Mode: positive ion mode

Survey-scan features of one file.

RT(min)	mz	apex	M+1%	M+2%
17.22	441.304	4.9e1	-	-
17.24	357.261	5.7e1	-	-
17.24	632.610	5.1e1	-	-
17.26	606.588	7.3e1	-	-
17.26	634.626	5.9e1	-	-
17.26	568.567	4.9e1	-	-
17.27	618.590	5.3e1	-	-
17.31	338.341	1.1e2	-	-
17.31	752.527	6.0e1	-	-
17.31	636.635	5.4e1	-	-
17.31	742.506	5.2e1	-	-
17.32	685.430	7.9e2	45	12
17.32	747.521	9.9e1	-	-
17.33	708.506	4.7e2	48	14
17.33	663.450	4.5e2	49	15
17.33	763.513	4.2e2	-	-
17.33	694.492	4.1e2	47	-
17.33	764.523	3.7e2	47	-
17.33	680.481	1.0e2	44	-
17.33	1347.880	8.1e1	-	-
17.34	750.516	3.3e2	54	-
17.34	701.404	1.2e2	53	-
17.34	844.634	5.4e1	-	-
17.34	736.538	4.9e1	-	-
17.34	748.527	6.7e1	-	-
17.35	766.531	5.5e1	-	-
17.38	634.613	4.9e1	-	-
17.39	632.599	4.9e1	-	-
17.39	604.573	5.4e1	-	-
17.40	580.581	6.0e1	-	-
17.41	554.562	5.1e1	-	-
17.43	582.590	5.0e1	-	-
17.44	566.567	6.1e1	-	-
17.46	606.585	6.6e1	46	-
17.49	771.465	1.6e2	-	-
17.49	691.399	9.6e1	-	-
17.49	606.593	6.2e1	-	-
17.49	753.406	5.6e1	-	-
17.49	764.513	5.3e1	-	-
17.50	797.511	1.5e3	48	15
17.50	793.550	2.1e2	37	-
17.50	813.484	1.4e2	42	-
17.50	613.487	1.3e2	-	-
17.50	806.568	7.9e1	-	-
17.50	753.397	7.0e1	-	-
17.50	578.559	6.4e1	-	-
17.50	865.505	6.3e1	-	-
17.52	576.541	5.5e1	-	-
17.52	538.525	4.9e1	-	-
17.53	592.574	5.9e1	-	-
17.54	648.627	5.1e1	-	-
17.55	610.618	5.2e1	-	-
17.56	552.533	5.1e1	-	-
17.58	443.330	5.5e1	-	-
17.60	103.956	1.4e2	-	-
17.60	538.532	5.8e1	-	-
17.61	594.584	5.5e1	-	-
17.61	648.630	5.0e1	-	-
17.65	620.593	7.3e1	41	-
17.65	622.627	5.7e1	-	-
17.66	226.952	6.9e1	-	-
17.66	618.591	5.4e1	-	-
17.66	552.544	5.7e1	-	-
17.67	604.569	5.3e1	-	-
17.69	622.616	5.8e1	-	-
17.71	566.559	7.4e1	44	-
17.71	620.602	6.1e1	-	-
17.71	552.551	5.3e1	-	-
17.72	608.608	6.4e1	-	-
17.72	580.581	6.0e1	-	-
17.72	632.608	5.5e1	-	-
17.72	604.577	5.2e1	-	-
17.75	578.562	5.7e1	-	-
17.75	634.623	5.4e1	-	-
17.76	606.600	7.0e1	-	-
17.76	610.620	5.0e1	-	-
17.77	538.522	4.9e1	-	-
17.77	338.345	6.4e1	-	-
17.78	648.637	4.9e1	-	-
17.79	144.979	4.7e2	-	-
17.79	146.980	2.8e2	-	-
17.79	103.957	1.9e2	-	-
17.79	486.823	1.9e2	-	-
17.81	453.782	7.3e2	-	-
17.81	488.820	3.3e2	-	-
17.81	451.792	2.3e2	-	-
17.81	492.815	2.1e2	-	-
17.81	450.793	2.0e2	-	-
17.81	487.822	1.7e2	-	-
17.82	490.817	3.8e2	-	-
17.82	149.953	3.3e2	-	-
17.82	182.971	3.3e2	-	-
17.82	223.989	1.7e2	21	-
17.82	303.885	1.7e2	-	-
17.82	115.966	1.4e2	-	-
17.82	421.798	1.1e2	-	-
17.82	310.892	8.7e1	-	-
17.82	312.892	8.1e1	-	-
17.82	102.508	7.5e1	-	-
17.82	404.804	5.6e1	-	-
17.82	328.894	5.0e1	-	-
17.83	153.955	1.4e2	-	-
17.83	270.889	1.1e2	-	-
17.83	284.914	6.4e1	-	-
17.83	370.832	5.7e1	-	-
17.83	158.004	5.5e1	-	-
17.83	358.808	5.4e1	-	-
17.84	241.883	5.3e2	25	28
17.84	169.978	7.0e1	-	-
17.87	213.890	1.0e2	26	-
17.88	254.916	9.7e1	-	-
17.88	253.910	6.6e1	-	-
17.88	341.810	5.6e1	-	-
17.89	172.958	1.3e2	-	-
17.89	131.933	9.0e1	-	-
17.89	174.957	6.0e1	-	-
17.92	158.959	4.9e2	-	-
17.92	275.887	8.9e1	-	-
17.93	110.018	2.4e2	-	-
17.93	171.994	6.7e1	-	-
17.95	142.962	6.5e1	-	-
17.96	303.884	8.9e1	-	-
17.97	111.979	1.2e2	-	-
17.97	453.783	7.4e1	-	-
17.97	112.958	5.8e1	-	-
17.97	156.970	5.7e1	-	-
17.98	130.967	3.0e2	-	-
17.98	182.983	2.0e2	-	-
17.98	154.989	2.0e2	-	-
17.98	128.953	2.0e2	-	-
17.98	142.964	7.9e1	-	-
17.98	304.892	4.9e1	-	-
17.99	147.969	6.4e1	-	-
17.99	114.968	7.6e1	-	-
17.99	408.788	6.9e1	-	-
18.02	159.969	7.7e1	-	-
18.02	363.791	6.6e1	-	-
18.03	139.967	7.3e1	-	-
18.03	112.961	5.5e1	-	-
18.04	141.956	6.4e2	-	-
18.04	258.887	1.9e2	-	-
18.06	113.960	6.1e2	-	-
18.08	287.888	1.0e2	-	-
18.08	241.888	4.9e1	-	-
18.13	186.958	8.4e1	-	-
18.15	111.971	7.2e1	-	-
18.20	246.864	1.8e2	-	-
18.20	139.967	7.6e1	-	-
18.24	159.969	5.8e1	-	-
18.28	258.886	1.1e2	-	-
18.29	114.968	5.1e1	-	-
18.35	186.959	5.6e1	-	-
18.38	182.982	5.4e1	-	-
18.42	142.962	5.5e1	-	-
18.57	145.936	5.4e1	-	-
18.73	143.961	5.8e1	-	-
18.81	135.948	4.9e1	-	-
18.96	145.933	5.4e1	-	-
18.98	158.962	8.5e1	-	-
